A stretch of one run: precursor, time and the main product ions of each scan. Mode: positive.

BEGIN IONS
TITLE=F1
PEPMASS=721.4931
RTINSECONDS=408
237.145 734
250.876 515
266.874 437
274.180 500
311.297 640
317.112 562
331.119 718
332.115 531
352.219 625
367.216 609
375.289 484
385.166 609
388.847 734
415.259 703
419.268 781
431.273 890
485.225 531
500.790 406
526.299 422
537.379 999
537.414 625
538.376 453
547.443 547
569.369 437
575.321 578
611.984 812
613.368 609
629.364 656
685.385 453
685.472 594
690.108 453
711.473 422
712.036 547
712.227 437
718.834 562
719.549 515
END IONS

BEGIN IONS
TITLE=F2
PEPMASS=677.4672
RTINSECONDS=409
144.965 473
159.927 473
160.111 387
162.132 462
180.943 569
200.018 387
202.993 548
216.994 655
231.199 397
241.143 365
297.956 397
301.135 387
324.205 494
327.071 462
339.164 699
369.221 634
380.776 462
407.131 397
408.175 376
429.135 483
436.235 376
449.994 526
503.108 419
511.253 408
524.182 548
528.319 376
537.382 999
539.386 397
540.262 387
569.896 376
596.942 387
620.740 473
634.357 483
634.823 569
641.878 526
674.443 440
END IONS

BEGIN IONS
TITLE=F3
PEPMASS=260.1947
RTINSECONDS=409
47.902 825
53.946 434
105.030 912
126.130 934
130.068 564
168.186 868
176.148 847
177.180 261
186.126 673
195.994 109
228.141 825
232.157 695
242.099 977
242.155 586
244.169 781
244.293 239
245.115 174
245.171 999
246.188 977
END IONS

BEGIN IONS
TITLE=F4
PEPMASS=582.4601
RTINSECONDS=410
60.898 45
93.097 51
96.972 48
102.091 381
103.093 71
103.921 47
115.037 176
121.099 106
123.020 51
123.116 368
124.119 46
128.107 75
144.939 44
147.123 46
178.151 46
183.103 41
205.080 44
208.170 51
212.010 45
213.104 44
244.957 42
301.146 67
304.363 45
311.195 42
311.293 890
312.237 51
312.296 270
328.324 104
329.332 49
349.375 43
368.352 999
369.352 267
370.356 95
394.373 159
395.377 51
411.151 44
END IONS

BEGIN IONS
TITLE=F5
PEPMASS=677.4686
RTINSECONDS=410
146.968 32
178.111 28
181.048 38
201.005 27
217.934 26
228.953 27
235.942 48
236.976 27
245.010 30
265.958 26
290.130 32
294.100 30
356.307 27
396.859 27
401.225 25
408.180 25
419.232 30
421.193 30
421.848 29
424.030 35
474.123 29
476.988 28
514.508 30
539.777 27
556.379 30
558.377 37
575.016 30
594.372 31
598.641 29
603.330 34
604.293 26
636.324 27
671.785 25
674.527 31
675.380 26
677.478 999
END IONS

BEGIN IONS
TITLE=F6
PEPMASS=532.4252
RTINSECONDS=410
48.914 247
62.009 243
97.102 195
104.998 509
106.001 200
107.008 214
110.976 190
111.115 214
115.016 228
116.022 214
124.040 285
126.956 281
126.981 200
133.035 257
135.029 233
140.160 233
143.017 999
144.019 262
144.967 233
146.017 238
161.027 671
162.023 185
177.021 466
216.984 685
236.985 328
253.004 257
369.208 262
374.299 190
385.171 471
387.161 214
404.197 205
437.967 219
488.357 304
493.322 214
529.436 314
530.545 238
END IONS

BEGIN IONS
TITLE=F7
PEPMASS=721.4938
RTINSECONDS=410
103.038 161
110.976 145
121.070 173
151.119 157
174.120 173
209.079 102
217.861 114
220.992 205
221.104 106
235.001 134
246.879 150
248.857 142
266.260 126
270.928 130
354.899 98
365.240 138
368.346 232
382.207 145
409.806 138
416.124 153
422.245 232
441.226 193
480.336 134
495.256 114
497.264 126
497.295 150
499.255 145
503.302 138
525.277 114
536.374 142
537.401 102
570.286 130
611.359 145
685.433 444
686.380 114
721.503 999
END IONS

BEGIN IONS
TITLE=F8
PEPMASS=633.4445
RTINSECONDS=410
84.953 666
124.091 493
133.079 469
148.937 469
162.974 481
172.002 456
173.150 641
177.119 567
187.925 530
206.923 567
216.974 481
220.974 666
233.159 530
234.989 469
250.962 469
287.056 604
294.127 493
296.974 506
325.130 530
329.103 518
330.113 469
333.256 567
349.182 691
403.201 592
408.763 604
432.850 641
437.244 456
537.386 999
538.406 506
545.252 444
545.987 481
561.786 444
563.401 444
566.708 530
600.888 456
631.388 506
END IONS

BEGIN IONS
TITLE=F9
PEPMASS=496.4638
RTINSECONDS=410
102.095 375
119.085 323
142.061 427
147.132 541
162.974 343
175.141 572
181.112 510
184.890 437
213.162 354
225.043 427
227.096 354
227.117 281
231.215 603
264.059 448
271.059 375
296.782 83
339.323 624
339.362 999
339.667 177
340.335 427
341.321 354
356.367 343
357.341 343
390.690 489
396.381 780
397.248 312
415.304 323
421.247 614
453.375 395
493.323 270
END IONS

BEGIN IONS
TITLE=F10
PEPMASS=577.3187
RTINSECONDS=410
84.058 370
128.107 240
161.026 342
170.933 240
175.033 308
186.933 246
188.958 185
196.937 287
216.980 226
217.197 240
222.949 479
237.136 294
240.959 999
241.956 240
242.955 753
249.947 171
257.228 349
273.143 280
286.861 212
288.907 219
305.322 212
311.316 287
341.330 212
403.169 164
409.141 308
410.161 233
411.125 246
411.161 280
474.309 253
519.368 219
559.275 150
560.377 280
561.353 308
574.486 150
575.365 267
575.408 219
END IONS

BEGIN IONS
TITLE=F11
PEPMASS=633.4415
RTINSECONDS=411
158.984 608
160.075 651
160.928 594
179.957 709
201.934 608
203.164 623
223.942 724
229.954 637
231.938 637
234.032 594
291.263 623
292.351 999
294.137 594
296.107 666
332.090 579
345.224 651
370.132 594
385.315 666
386.374 695
427.167 623
437.232 565
449.058 680
538.825 680
542.305 738
544.602 594
563.160 811
563.278 666
564.379 608
593.446 579
605.365 695
611.029 680
621.246 724
623.426 579
627.448 666
630.278 579
631.713 637
END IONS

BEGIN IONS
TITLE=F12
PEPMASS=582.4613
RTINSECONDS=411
95.094 247
102.091 328
107.088 193
115.037 197
123.118 147
133.047 139
151.109 147
170.931 177
175.143 216
180.863 143
192.049 193
215.178 208
233.007 150
242.956 285
244.209 189
245.178 143
264.182 158
289.158 150
310.281 201
311.294 906
312.296 174
313.148 150
328.320 150
329.342 235
332.290 162
340.797 154
368.352 999
368.396 193
369.356 605
387.165 135
431.237 174
468.449 143
469.229 154
471.690 197
503.725 143
509.414 162
END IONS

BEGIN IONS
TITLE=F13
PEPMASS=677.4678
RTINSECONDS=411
121.102 75
137.076 137
162.980 164
211.127 119
229.158 82
234.989 80
293.261 87
345.125 104
363.166 94
399.278 127
413.250 127
439.288 85
440.215 104
456.210 75
466.126 117
468.122 85
481.261 75
487.161 75
495.264 87
511.222 114
512.419 107
519.073 82
537.378 214
538.401 159
539.391 94
570.890 97
589.443 72
610.828 112
617.442 117
634.503 104
653.718 82
666.219 104
671.207 87
674.380 97
675.478 92
677.471 999
END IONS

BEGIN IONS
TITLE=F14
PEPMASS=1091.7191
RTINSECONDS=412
45.011 64
127.145 49
133.081 56
143.016 62
148.112 52
153.072 46
170.936 50
191.985 46
240.959 205
241.959 68
242.957 78
243.962 59
249.249 53
281.970 50
288.921 46
386.187 53
393.078 62
409.148 652
409.214 57
410.149 70
411.145 212
411.960 49
414.854 48
416.721 51
468.712 47
470.325 59
537.394 75
541.415 50
544.365 49
560.315 56
577.089 51
577.334 999
578.334 460
579.334 939
580.332 220
582.351 48
END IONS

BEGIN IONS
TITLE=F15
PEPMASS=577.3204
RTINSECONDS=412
114.097 542
126.929 685
138.099 500
150.127 700
168.937 700
170.939 628
172.117 428
180.941 485
196.939 428
214.134 785
222.955 485
240.956 999
241.941 514
242.964 999
243.976 528
244.144 471
247.154 685
254.093 714
266.156 700
281.219 414
283.185 600
289.202 700
311.288 542
318.280 500
339.146 642
361.968 528
368.350 428
411.145 528
434.496 528
487.310 757
489.342 514
501.561 614
539.421 428
575.388 614
575.436 571
575.479 585
END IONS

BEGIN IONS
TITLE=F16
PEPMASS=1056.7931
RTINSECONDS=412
537.394 999
538.398 911
539.397 437
540.397 120
541.393 24
END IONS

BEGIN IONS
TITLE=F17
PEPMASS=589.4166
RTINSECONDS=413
124.999 380
143.021 451
159.959 345
163.109 380
181.951 486
184.097 389
189.086 345
212.105 345
216.988 424
219.019 407
226.985 301
234.982 354
258.301 363
313.701 354
342.242 380
345.313 416
379.170 354
393.206 999
394.195 309
394.222 318
402.046 389
403.188 380
416.416 469
455.342 318
467.359 416
471.858 380
523.462 309
529.074 451
534.724 363
544.410 424
574.686 309
581.073 354
582.057 318
583.744 389
587.253 389
587.364 460
END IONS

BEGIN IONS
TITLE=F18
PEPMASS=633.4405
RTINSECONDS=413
118.088 526
122.096 553
180.938 459
187.925 567
198.114 661
199.956 540
205.924 526
209.061 580
211.144 621
221.080 621
230.990 621
231.956 567
233.012 634
243.159 445
255.160 716
266.188 486
268.123 500
275.054 472
286.072 540
328.112 607
349.866 810
371.861 540
372.398 513
385.166 459
427.244 472
437.240 999
512.139 526
515.383 513
537.393 878
538.402 567
568.329 607
571.408 567
611.673 486
628.804 459
631.077 567
631.427 459
END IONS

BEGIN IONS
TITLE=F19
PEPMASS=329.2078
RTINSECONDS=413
74.021 215
105.917 220
115.034 271
116.934 292
120.920 210
120.938 236
134.937 400
136.932 343
144.931 215
146.937 502
152.942 266
153.003 266
153.028 220
156.853 236
162.935 999
164.934 225
165.003 215
166.930 220
170.996 230
181.064 266
182.091 256
191.062 210
192.982 236
197.068 210
204.957 205
204.992 266
216.980 210
233.009 220
245.025 230
245.895 230
258.163 230
259.027 241
268.101 394
272.150 246
273.071 215
284.085 369
END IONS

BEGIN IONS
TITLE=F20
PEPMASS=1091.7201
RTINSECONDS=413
109.105 43
143.023 40
181.198 35
216.915 40
226.955 38
240.958 334
242.957 217
244.959 32
281.983 37
315.728 33
316.921 37
329.206 55
331.742 43
360.012 32
393.717 36
409.142 289
410.151 106
410.204 38
411.144 142
412.139 66
413.173 44
427.355 36
446.942 36
465.953 42
467.161 35
537.392 47
538.389 41
575.551 43
577.331 999
578.136 33
578.336 659
579.254 34
579.332 673
580.333 171
581.315 71
616.349 33
END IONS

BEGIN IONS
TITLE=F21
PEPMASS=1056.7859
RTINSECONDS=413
537.393 999
538.397 901
539.396 525
540.396 174
541.394 32
544.366 25
END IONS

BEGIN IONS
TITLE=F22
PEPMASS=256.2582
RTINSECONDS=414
102.093 245
109.099 193
116.106 421
122.140 210
142.068 464
144.142 342
147.019 333
153.067 324
158.152 280
159.085 315
163.022 263
167.093 254
170.091 377
171.098 675
172.109 315
184.119 315
187.151 298
195.100 359
197.107 368
198.129 447
199.807 131
210.121 333
211.118 263
238.154 289
254.194 298
256.261 999
END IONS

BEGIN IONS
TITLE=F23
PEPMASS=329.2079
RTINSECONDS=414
116.929 420
134.940 869
136.933 456
144.943 290
146.980 290
154.967 290
159.980 311
161.967 384
162.139 355
162.935 319
164.931 376
166.927 319
180.927 319
180.948 463
181.053 369
181.948 398
182.938 478
184.865 326
196.075 304
202.968 369
208.072 311
219.004 326
221.065 362
222.999 326
225.016 297
232.994 297
234.985 311
236.070 319
236.998 340
254.115 369
255.965 348
274.180 319
275.045 362
284.095 999
287.211 304
298.086 311
END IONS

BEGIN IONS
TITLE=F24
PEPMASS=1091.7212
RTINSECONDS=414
119.017 26
143.014 30
188.950 25
201.036 27
222.951 25
226.931 28
233.025 33
234.772 24
240.957 116
241.959 29
242.956 89
253.316 25
315.303 24
344.862 24
365.095 27
388.199 26
396.775 32
408.948 23
409.145 215
410.152 52
411.143 104
412.133 57
412.143 33
447.224 31
473.204 24
537.397 32
538.391 31
569.354 29
574.671 26
577.064 24
577.332 999
578.112 25
578.339 315
579.331 379
580.324 70
581.318 31
END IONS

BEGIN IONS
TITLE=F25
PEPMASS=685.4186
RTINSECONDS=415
156.017 573
171.916 734
173.076 602
175.839 440
181.048 632
215.093 558
217.978 543
239.082 661
286.075 896
331.843 117
334.876 250
355.270 514
356.783 426
366.023 455
388.187 485
420.185 411
470.230 778
475.345 353
482.265 382
488.127 485
512.171 485
520.379 602
537.394 999
538.385 147
538.421 558
539.388 294
556.430 470
605.256 529
611.481 338
612.077 264
653.320 73
682.650 500
683.446 529
683.602 338
END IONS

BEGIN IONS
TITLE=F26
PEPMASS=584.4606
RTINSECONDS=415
102.087 311
103.095 613
123.110 424
124.124 377
143.014 773
161.099 245
186.085 320
219.017 528
239.027 302
244.897 339
262.190 349
282.257 292
309.250 405
311.292 339
321.983 207
368.350 999
369.346 273
370.362 330
388.191 358
393.199 368
395.372 509
416.261 311
467.385 320
507.322 113
509.503 471
514.263 462
517.396 368
522.192 207
537.540 339
541.452 377
546.316 434
546.349 170
564.572 160
581.347 226
581.462 160
582.273 273
END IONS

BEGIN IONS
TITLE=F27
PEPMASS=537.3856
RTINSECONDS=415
80.022 243
111.041 254
111.976 259
115.085 243
144.010 270
144.964 616
155.063 259
156.920 362
162.974 264
163.923 254
174.130 243
177.108 238
198.880 264
216.985 659
217.991 313
228.186 264
231.166 302
234.995 437
243.159 238
261.177 238
271.196 259
279.798 259
281.128 259
307.695 264
324.233 238
337.202 248
369.206 999
370.200 302
371.203 248
386.178 518
405.169 254
440.139 291
486.751 291
511.869 248
516.821 254
534.858 248
END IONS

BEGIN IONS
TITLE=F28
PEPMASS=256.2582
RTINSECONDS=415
75.944 191
81.884 155
99.904 195
102.089 744
107.088 143
110.101 187
114.126 215
120.147 107
131.075 175
133.047 115
144.144 187
149.936 199
157.090 131
158.147 103
163.147 119
171.106 498
172.109 235
181.184 107
184.111 115
196.105 179
198.125 135
212.105 155
214.075 107
214.122 143
214.209 131
226.158 187
229.188 163
233.158 263
234.940 159
244.162 151
253.122 211
256.262 999
END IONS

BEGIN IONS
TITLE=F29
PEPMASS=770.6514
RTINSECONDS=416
44.942 53
46.941 43
82.041 52
89.016 52
100.888 52
105.003 41
108.101 49
115.024 93
143.017 999
144.017 174
145.014 113
146.012 52
160.988 43
161.025 159
162.033 61
163.017 46
173.084 39
194.986 41
203.180 41
216.994 57
219.172 55
223.171 39
241.207 44
247.051 41
256.260 198
257.260 110
257.282 48
261.217 54
267.013 79
269.008 51
309.194 54
329.217 185
330.206 50
450.294 50
515.398 53
648.531 56
END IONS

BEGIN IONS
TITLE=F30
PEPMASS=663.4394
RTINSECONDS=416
50.026 187
119.087 241
129.988 209
163.106 198
174.896 329
198.136 220
221.966 296
237.150 230
238.975 269
271.156 258
289.879 230
302.947 313
308.089 241
346.149 198
366.183 220
375.142 187
383.138 390
384.834 181
419.247 230
421.177 198
439.191 379
441.202 335
444.379 198
454.956 324
489.830 203
495.261 999
496.293 225
521.242 220
534.890 307
551.325 642
552.332 708
573.355 220
607.398 379
612.392 236
661.398 313
663.448 593
END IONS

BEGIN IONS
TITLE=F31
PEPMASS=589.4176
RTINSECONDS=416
125.135 403
133.095 344
135.116 243
181.099 378
188.958 386
200.083 369
209.084 369
232.126 378
251.122 336
261.104 185
261.156 437
287.056 269
309.152 520
309.250 311
341.157 285
379.177 294
385.189 260
403.180 311
428.228 252
437.420 336
487.366 210
515.514 218
519.245 294
543.097 269
543.398 311
545.351 302
546.037 344
546.381 201
547.377 84
548.402 336
549.386 302
554.422 193
569.444 185
573.555 277
589.413 999
END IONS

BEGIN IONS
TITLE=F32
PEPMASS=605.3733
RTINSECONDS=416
99.116 182
123.117 186
123.847 119
136.122 206
149.128 147
162.941 151
171.110 194
230.165 222
232.991 143
265.934 163
303.294 190
316.149 139
326.056 127
330.108 151
330.163 119
338.196 155
343.219 186
346.127 151
385.189 147
407.138 147
474.052 131
482.366 166
504.913 123
537.010 174
537.348 155
537.390 999
538.395 270
539.382 163
540.400 182
554.366 190
556.476 127
567.480 159
589.553 174
602.688 258
603.343 139
603.409 202
END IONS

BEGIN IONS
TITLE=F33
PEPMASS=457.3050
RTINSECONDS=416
110.072 318
125.104 696
147.115 530
151.116 590
151.949 560
161.140 636
163.147 484
171.121 999
177.090 530
179.077 530
188.157 530
191.109 439
194.791 484
201.160 500
205.125 515
227.077 439
233.113 772
235.129 484
246.969 712
255.065 788
273.242 318
275.331 439
284.200 621
289.282 545
311.120 530
312.795 696
337.121 484
342.224 500
396.149 363
403.188 545
413.326 530
440.389 363
441.426 484
451.913 515
455.385 439
455.436 500
END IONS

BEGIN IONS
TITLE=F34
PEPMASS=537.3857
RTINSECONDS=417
101.054 11
143.015 11
144.961 14
145.066 14
176.947 13
180.989 11
189.155 13
216.982 30
220.978 18
229.191 11
234.144 13
234.997 23
236.000 13
295.360 11
296.305 15
356.144 15
365.053 11
369.090 13
369.203 36
370.203 16
377.118 14
379.119 12
385.167 27
396.724 14
398.232 11
404.182 16
404.856 11
406.713 12
407.235 11
448.319 12
466.929 12
474.356 11
489.174 16
495.387 11
516.269 11
537.393 999
END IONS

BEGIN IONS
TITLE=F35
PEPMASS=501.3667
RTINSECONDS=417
114.058 22
123.117 21
144.924 19
156.076 28
184.884 19
220.031 19
225.111 29
246.144 28
254.111 19
257.304 19
263.273 26
265.091 20
271.255 22
287.140 26
289.171 25
305.158 19
306.150 25
330.340 24
343.801 20
353.146 19
377.083 19
391.772 21
392.355 23
395.064 26
400.268 23
406.343 27
407.411 31
415.230 25
471.356 21
499.298 26
499.381 21
499.494 19
501.373 999
END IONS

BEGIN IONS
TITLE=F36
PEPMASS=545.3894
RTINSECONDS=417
85.004 319
123.891 333
137.034 391
156.943 348
157.008 340
162.936 500
163.030 319
165.164 319
170.983 304
173.000 304
173.134 348
180.939 449
182.951 304
188.977 319
189.160 362
190.973 297
201.165 333
213.040 319
216.983 521
219.003 405
224.968 297
231.000 999
234.998 326
236.982 311
241.155 362
245.012 369
261.053 319
271.032 304
277.059 340
287.052 311
329.154 333
331.114 507
421.139 398
466.538 398
509.139 311
543.412 420
END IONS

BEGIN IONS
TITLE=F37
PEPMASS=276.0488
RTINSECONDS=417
95.049 315
97.050 108
109.059 307
119.074 400
121.065 353
123.045 699
141.047 123
143.016 330
144.965 338
147.106 192
149.019 369
153.883 277
154.013 999
154.071 292
154.163 146
154.187 92
156.010 284
157.102 300
166.081 330
167.915 392
171.110 461
177.055 377
179.994 146
184.111 246
185.111 284
189.144 377
198.078 307
205.034 300
206.102 277
212.068 330
233.076 238
235.987 292
245.090 292
246.126 254
260.130 223
274.180 254
END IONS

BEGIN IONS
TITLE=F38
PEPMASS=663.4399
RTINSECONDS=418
145.099 130
148.119 133
185.044 126
204.974 119
243.100 154
247.066 154
276.085 133
290.100 133
342.235 140
345.160 231
363.171 168
384.149 126
385.177 130
401.216 140
403.224 165
419.231 123
420.250 137
428.253 144
439.208 273
493.011 221
494.161 154
495.265 543
495.339 123
496.273 126
537.425 126
545.330 137
551.327 999
552.324 144
575.389 130
595.333 119
607.389 480
608.374 133
624.350 126
660.482 123
661.388 130
663.449 343
END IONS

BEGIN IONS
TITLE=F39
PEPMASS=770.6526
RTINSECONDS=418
97.021 463
109.074 536
117.071 577
140.176 340
143.017 999
179.005 453
183.960 391
219.172 340
230.011 474
249.126 350
253.151 422
254.137 463
256.264 608
257.205 453
266.961 350
269.014 536
276.916 515
321.058 360
326.772 577
329.206 340
330.224 546
345.157 463
350.096 371
358.251 422
385.220 463
397.906 402
412.109 515
432.245 350
443.322 360
461.337 463
528.195 371
537.400 659
540.410 474
603.035 556
767.508 402
768.476 402
END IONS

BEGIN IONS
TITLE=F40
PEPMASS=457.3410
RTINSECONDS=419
110.064 648
119.083 722
135.084 906
137.127 722
169.943 703
175.149 814
177.162 740
185.779 648
188.944 870
197.121 703
199.132 648
201.134 648
213.165 814
214.906 648
215.169 740
239.261 777
240.050 814
241.904 722
258.237 851
261.130 648
262.141 722
262.812 796
284.194 888
312.201 999
372.241 722
384.850 629
408.176 777
412.021 870
413.068 906
414.805 999
419.227 814
427.269 610
437.409 722
443.252 629
453.349 648
454.409 888
END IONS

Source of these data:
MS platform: maXis
Preparation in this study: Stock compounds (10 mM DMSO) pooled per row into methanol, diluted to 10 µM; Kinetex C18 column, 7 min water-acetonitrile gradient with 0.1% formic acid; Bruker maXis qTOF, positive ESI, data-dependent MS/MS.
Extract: methanol
Run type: standard
Dose: 10 µM
Title: NIH Pharmacologically Active Library
Accession: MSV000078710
